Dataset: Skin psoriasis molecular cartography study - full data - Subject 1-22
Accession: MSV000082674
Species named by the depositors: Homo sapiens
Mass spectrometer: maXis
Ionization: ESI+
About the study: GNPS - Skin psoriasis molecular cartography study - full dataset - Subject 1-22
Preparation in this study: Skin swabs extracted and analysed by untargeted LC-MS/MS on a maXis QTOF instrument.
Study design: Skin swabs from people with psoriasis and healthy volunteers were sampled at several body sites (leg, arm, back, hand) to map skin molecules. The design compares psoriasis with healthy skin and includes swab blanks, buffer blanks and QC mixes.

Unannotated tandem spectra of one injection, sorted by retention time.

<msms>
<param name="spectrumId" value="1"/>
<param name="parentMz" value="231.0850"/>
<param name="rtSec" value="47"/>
<mz>231.0844 86.0949 200.0451 187.1450 214.1150 212.0629 141.0531 151.0804 141.0923 144.1053 213.0705 154.0552 194.0863 171.0006 157.1658 163.0784 179.0299 151.0425</mz>
<int>100 8 6 4 4 4 4 4 3 3 3 3 3 3 3 3 3 3</int>
</msms>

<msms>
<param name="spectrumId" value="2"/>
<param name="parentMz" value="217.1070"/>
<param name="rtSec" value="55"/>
<mz>217.1045 173.0835 198.1237 97.0970 129.0397 199.1338 183.1021 141.1018 101.0595 99.0396 169.9935 183.0679 173.1211 129.0549 201.1369 158.1193 150.0624 109.0623</mz>
<int>100 27 14 10 9 9 9 8 8 8 8 7 7 7 7 7 7 7</int>
</msms>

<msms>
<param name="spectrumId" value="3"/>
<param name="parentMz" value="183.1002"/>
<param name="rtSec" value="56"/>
<mz>183.0978 165.0881 165.0559 177.9841 159.9663 125.0580 147.0791 150.0581 139.0739 141.9743 137.1269 164.0767 153.0281 151.0414 83.0469 139.0999 147.0443 132.9659</mz>
<int>100 17 7 6 6 6 5 5 4 4 4 4 4 4 4 4 3 3</int>
</msms>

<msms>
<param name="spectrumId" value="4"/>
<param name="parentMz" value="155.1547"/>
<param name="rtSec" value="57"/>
<mz>155.1559 109.0643 137.0647 109.0989 111.0424 113.0590 137.1215 99.0414 120.0088 95.0852 127.0740 133.0191 110.0702 116.9497 91.0511 113.0956 137.0244</mz>
<int>100 12 8 7 7 7 5 5 5 5 4 4 4 4 3 3 2</int>
</msms>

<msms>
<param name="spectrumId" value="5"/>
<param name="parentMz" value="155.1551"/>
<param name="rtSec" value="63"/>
<mz>155.1540 137.0651 110.0706 118.9424 109.0653 97.0634 136.9577 111.0424 95.0504 131.9700 113.0572 105.0337 139.0780 95.0836 107.9477 93.0357 100.0486 117.9336</mz>
<int>100 5 5 4 4 4 4 4 3 3 3 3 3 3 2 2 2 2</int>
</msms>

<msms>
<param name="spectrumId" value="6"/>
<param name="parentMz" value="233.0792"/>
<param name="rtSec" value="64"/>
<mz>233.0793 217.1080 199.0988 217.1449 216.0925 99.0437 153.0861 111.0454 179.1515 172.0890 200.1019 128.9653 173.1026 129.0507 186.1476 113.0929 187.0934 196.0713</mz>
<int>100 90 18 8 6 6 6 6 5 5 5 5 5 5 5 5 5 5</int>
</msms>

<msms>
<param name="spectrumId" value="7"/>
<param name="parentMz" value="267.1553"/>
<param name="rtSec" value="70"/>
<mz>267.1559 251.1829 221.1020 103.0767 207.0665 103.0427 113.0581 231.1652 109.0627 124.0529 175.1090 203.1279 132.0874 149.0970 105.0711 101.0609 154.1011 191.0922</mz>
<int>100 17 14 12 11 10 9 9 9 8 8 8 7 7 7 7 7 7</int>
</msms>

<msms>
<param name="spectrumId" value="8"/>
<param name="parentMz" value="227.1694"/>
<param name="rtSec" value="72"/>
<mz>114.0928 149.0603 227.1711 211.0944 183.1133 127.0751 115.0941 209.1564 105.0327 209.1171 127.1151 191.1384 150.0657 123.0778 109.0992 209.0841 211.0611 169.0842</mz>
<int>100 86 77 22 21 20 19 18 18 17 16 16 15 13 13 13 11 11</int>
</msms>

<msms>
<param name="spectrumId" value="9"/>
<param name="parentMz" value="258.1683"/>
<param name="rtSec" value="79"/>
<mz>258.1712 139.0731 223.1055 240.1216 207.1369 112.0760 223.0570 114.0926 238.0203 234.0627 115.0930 142.1086 128.0665 241.1445 206.1246 225.1768 153.0974 177.0883</mz>
<int>100 20 19 18 15 15 15 14 14 14 13 13 13 12 12 12 11 11</int>
</msms>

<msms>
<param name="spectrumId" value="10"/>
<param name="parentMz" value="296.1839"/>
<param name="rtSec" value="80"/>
<mz>183.0995 184.1025 136.0845 114.0942 221.1507 161.0926 281.1233 163.0958 185.0694 182.1198 175.0974 178.1649 259.1351 201.1099 115.1124 185.1089 182.0992 279.2422</mz>
<int>100 13 8 8 6 5 5 4 4 4 4 4 4 4 3 3 3 3</int>
</msms>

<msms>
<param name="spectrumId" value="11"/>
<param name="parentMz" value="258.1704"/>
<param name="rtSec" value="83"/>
<mz>258.1692 223.1392 134.0953 225.1544 129.0613 221.1196 98.0600 241.1033 114.0909 203.1087 95.0849 109.1007 117.0542 115.0960 118.0520 177.0888 193.0967 197.0781</mz>
<int>100 18 14 14 13 12 11 11 10 10 10 10 10 10 9 9 9 9</int>
</msms>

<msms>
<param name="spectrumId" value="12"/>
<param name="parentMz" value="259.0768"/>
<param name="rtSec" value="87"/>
<mz>259.0790 123.1157 114.0942 132.1042 143.1101 91.0551 225.1114 242.0591 175.1197 164.0811 241.1358 94.0647 149.0957 154.0845 99.0764 205.1556 214.1502 166.0930</mz>
<int>100 15 12 10 9 7 7 7 7 6 6 6 6 6 6 5 5 5</int>
</msms>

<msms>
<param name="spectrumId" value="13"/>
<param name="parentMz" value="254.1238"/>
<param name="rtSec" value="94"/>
<mz>191.0928 239.1466 103.0379 163.0799 237.0993 235.1108 238.1089 117.0533 153.0299 236.1114 159.0625 172.0513 238.2254 237.2298 229.9417 119.0840 135.1184 209.0098</mz>
<int>100 53 43 43 32 32 26 25 24 19 18 18 18 17 17 16 15 15</int>
</msms>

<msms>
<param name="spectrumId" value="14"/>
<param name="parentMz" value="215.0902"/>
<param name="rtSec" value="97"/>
<mz>215.0901 181.0838 199.0976 123.0809 179.1571 181.0579 125.0938 170.0567 182.0878 197.0809 186.0771 173.0003 178.0837 91.0527 108.0877 133.1039 172.0316 199.0714</mz>
<int>100 14 10 10 7 7 6 6 6 6 5 5 5 5 5 5 4 4</int>
</msms>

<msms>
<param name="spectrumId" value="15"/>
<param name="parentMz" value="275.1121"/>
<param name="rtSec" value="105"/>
<mz>275.1098 273.1675 273.0970 162.0511 257.1369 129.0576 204.1241 224.1079 239.0874 173.0797 174.0568 105.0735 212.1414 257.0568 116.0320 221.1225 214.1658 257.0231</mz>
<int>100 14 10 10 6 6 6 5 5 5 5 5 5 5 5 4 4 4</int>
</msms>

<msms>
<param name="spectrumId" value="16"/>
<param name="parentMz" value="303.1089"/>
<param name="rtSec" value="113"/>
<mz>303.1053 137.0597 138.0606 189.0537 241.0863 158.1177 301.1602 245.1018 243.0508 195.0650 181.0688 179.0346 231.0820 285.1449 132.0738 213.0815 259.0736 179.1073</mz>
<int>100 80 9 7 7 6 6 6 6 6 6 6 6 5 5 4 4 4</int>
</msms>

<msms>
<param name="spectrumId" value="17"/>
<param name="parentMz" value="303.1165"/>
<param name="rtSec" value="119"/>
<mz>137.0604 138.0617 231.0818 245.0996 301.1763 241.0850 301.1309 285.2773 249.1102 273.1063 284.1924 186.0864 139.0627 213.0843</mz>
<int>100 11 7 6 5 5 5 4 4 3 3 3 3 3</int>
</msms>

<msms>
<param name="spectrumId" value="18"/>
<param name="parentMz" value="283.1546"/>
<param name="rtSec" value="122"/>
<mz>267.1477 267.1101 103.0400 191.0857 265.0718 163.0914 225.1033 247.1177 223.0952 194.0689 209.1060 167.1017 144.1082 246.1123 95.0839 239.1567 281.1431 123.0789</mz>
<int>100 25 24 18 18 16 14 14 14 13 13 13 13 13 11 11 11 11</int>
</msms>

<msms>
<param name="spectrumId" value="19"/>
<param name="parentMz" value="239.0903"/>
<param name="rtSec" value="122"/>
<mz>239.0912 163.0723 223.1151 221.1138 103.0823 194.0945 165.1090 178.1902 177.1119 109.0634 117.0910 176.1500 103.0407 151.0732 187.0654 167.1387 158.0807 193.1884</mz>
<int>100 40 35 21 18 18 18 14 13 13 13 11 11 11 11 10 10 10</int>
</msms>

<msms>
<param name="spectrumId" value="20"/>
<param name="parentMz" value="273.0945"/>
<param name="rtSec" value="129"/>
<mz>273.0949 215.0921 123.0452 257.1415 255.1268 153.0935 239.1413 99.0529 179.0662 167.0872 187.0361 170.0744 195.0999 127.0763 125.0599 135.0846 143.1215 163.0445</mz>
<int>100 2 1 1 1 1 1 1 1 1 1 1 1 1 1 1 1 1</int>
</msms>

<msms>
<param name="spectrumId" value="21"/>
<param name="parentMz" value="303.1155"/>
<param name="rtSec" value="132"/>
<mz>137.0595 231.0844 138.0639</mz>
<int>100 5 5</int>
</msms>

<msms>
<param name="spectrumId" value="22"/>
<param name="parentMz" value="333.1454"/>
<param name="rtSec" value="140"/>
<mz>149.0589 167.0698 137.0591 331.2086 275.1486 275.1079 168.0740 315.1251 317.1524 215.0948 303.1194 244.1089 331.1540 243.0973 315.0816 299.1505 205.1093 188.0700</mz>
<int>100 85 59 49 28 15 11 11 8 8 8 8 8 7 7 6 6 6</int>
</msms>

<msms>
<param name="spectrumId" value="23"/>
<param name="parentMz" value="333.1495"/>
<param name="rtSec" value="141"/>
<mz>333.1510 149.0601 331.2076 167.0694 137.0595 275.1445 161.0964 275.1064 151.0672 303.1227 269.0759 175.1076 299.1476 297.1240 156.1100 279.0471 150.0658 185.0822</mz>
<int>100 21 17 17 11 7 3 3 3 3 3 3 2 2 2 2 2 2</int>
</msms>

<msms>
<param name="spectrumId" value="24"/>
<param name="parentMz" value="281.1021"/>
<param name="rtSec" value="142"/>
<mz>99.0431 263.0935 185.0861 163.0768 265.1544 167.0682 205.1192 195.1032 89.0203 177.0078 151.0795 279.1151 212.1188 225.1104 131.0830 151.0941 219.1072 264.0952</mz>
<int>100 68 64 60 60 59 47 42 39 39 37 37 35 35 33 33 33 33</int>
</msms>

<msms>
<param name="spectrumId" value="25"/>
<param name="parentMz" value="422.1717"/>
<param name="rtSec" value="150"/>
<mz>363.1619 422.1704 305.1596 364.1669 246.1724 405.1714</mz>
<int>100 94 17 12 6 5</int>
</msms>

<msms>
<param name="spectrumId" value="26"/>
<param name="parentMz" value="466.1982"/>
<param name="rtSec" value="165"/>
<mz>466.1985 407.1878 349.1833 408.1937 267.1571 350.1858 307.1233 409.1980</mz>
<int>100 77 22 18 6 4 3 3</int>
</msms>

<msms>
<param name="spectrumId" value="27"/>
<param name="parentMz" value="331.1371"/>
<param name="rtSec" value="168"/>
<mz>331.1358 149.0583 277.1216 295.1325 313.1429 137.0571 211.0757 253.1151 273.1289 225.0883 237.0970 207.1020 253.0898 163.0736 278.1243 249.0863 312.1815 329.1795</mz>
<int>100 42 13 7 7 6 6 4 4 4 4 4 4 4 4 3 3 3</int>
</msms>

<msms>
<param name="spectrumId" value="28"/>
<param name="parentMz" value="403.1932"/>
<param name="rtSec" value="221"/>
<mz>403.1934 331.1721 332.1740 273.1650 345.1908 367.2118 369.1091 349.1996 208.0606</mz>
<int>100 44 7 6 5 3 3 2 2</int>
</msms>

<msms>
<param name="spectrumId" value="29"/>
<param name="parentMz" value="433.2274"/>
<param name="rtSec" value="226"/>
<mz>307.1691 107.0485 361.1794 349.1820 308.1725 131.0488 187.1122 173.0961 379.1907 213.1263 133.0632 203.0702 189.1263 375.2340 147.0807 350.1814 157.0652 380.1945</mz>
<int>100 39 30 24 21 19 17 13 9 7 7 7 7 6 6 6 5 5</int>
</msms>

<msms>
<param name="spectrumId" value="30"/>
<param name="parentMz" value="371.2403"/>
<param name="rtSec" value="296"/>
<mz>371.2413 369.2257 329.1943 351.2463 337.2343 353.2313 335.2241 97.1016 177.0531 189.1077 353.2721 167.1090 173.1011 109.0999 369.1856 121.0635 305.2296 328.1772</mz>
<int>100 26 4 2 1 1 1 1 1 1 1 1 1 1 1 1 1 1</int>
</msms>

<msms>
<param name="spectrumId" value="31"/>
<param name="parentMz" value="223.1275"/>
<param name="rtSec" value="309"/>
<mz>223.1276 202.1038 174.0924 173.0830 183.0923 154.0714 187.0981 134.0561 115.0416 97.0638 91.0535 171.0410 203.0618 205.1197 194.1503 89.0565 207.1362 151.0730</mz>
<int>100 93 19 10 10 10 7 6 5 5 5 4 4 4 4 4 4 3</int>
</msms>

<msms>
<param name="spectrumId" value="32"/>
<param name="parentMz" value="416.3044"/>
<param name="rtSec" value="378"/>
<mz>117.0906 175.1323 233.1741 291.2154 115.0747 176.1354 99.0798 118.0947 204.1522 367.2676 349.2588 135.1012 251.1860 309.2261 146.1102</mz>
<int>100 70 34 11 8 7 6 5 4 4 4 4 3 3 3</int>
</msms>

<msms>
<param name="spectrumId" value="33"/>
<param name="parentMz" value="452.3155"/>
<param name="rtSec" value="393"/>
<mz>117.0910 175.1324 131.0699 233.1755 291.2161 103.0757 349.2573 367.2668 115.0766 135.1004 118.0939 437.3504 407.2943 193.1440 176.1357 189.1104 157.1206 251.1845</mz>
<int>100 58 54 32 14 10 6 6 5 5 5 5 4 4 4 4 4 4</int>
</msms>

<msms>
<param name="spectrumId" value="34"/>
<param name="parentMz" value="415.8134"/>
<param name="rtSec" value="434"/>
<mz>157.1219 117.0907 175.1327 99.0799 233.1750 115.0755 215.1638 291.2191 158.1270 81.0307 349.2561 118.0944 101.0937 234.1777 176.1352 273.2066 407.2951 81.0688</mz>
<int>100 98 76 75 46 26 20 18 9 9 8 8 8 7 7 5 5 5</int>
</msms>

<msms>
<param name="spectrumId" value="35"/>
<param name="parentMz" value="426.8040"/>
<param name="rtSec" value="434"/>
<mz>157.1219 99.0800 81.0304 115.0756 117.0898 215.1638 206.1392 175.1334 233.1768 235.1626 158.1249 216.1677 101.0955 291.2164 371.2388 177.1201 273.2115 418.2937</mz>
<int>100 58 31 28 24 21 21 18 16 15 11 11 11 9 9 8 7 7</int>
</msms>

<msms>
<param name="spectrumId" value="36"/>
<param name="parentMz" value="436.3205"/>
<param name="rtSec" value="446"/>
<mz>117.0909 175.1329 99.0803 157.1219 233.1754 115.0753 291.2150 101.0951 176.1353 118.0944 81.0725 309.2258 349.2597 367.2614 234.1854</mz>
<int>100 68 38 34 34 22 11 10 8 7 5 5 4 4 3</int>
</msms>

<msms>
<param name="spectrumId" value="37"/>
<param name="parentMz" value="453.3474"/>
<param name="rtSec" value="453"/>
<mz>435.3678 157.1219 99.0803 436.3716 239.1497 133.0852 215.1634 117.0898 115.0760 206.1417 291.2159 81.0316 175.1323 233.1746 235.1610 151.0958 101.0946 273.2052</mz>
<int>100 47 26 23 23 20 13 13 12 10 9 8 8 7 5 4 4 4</int>
</msms>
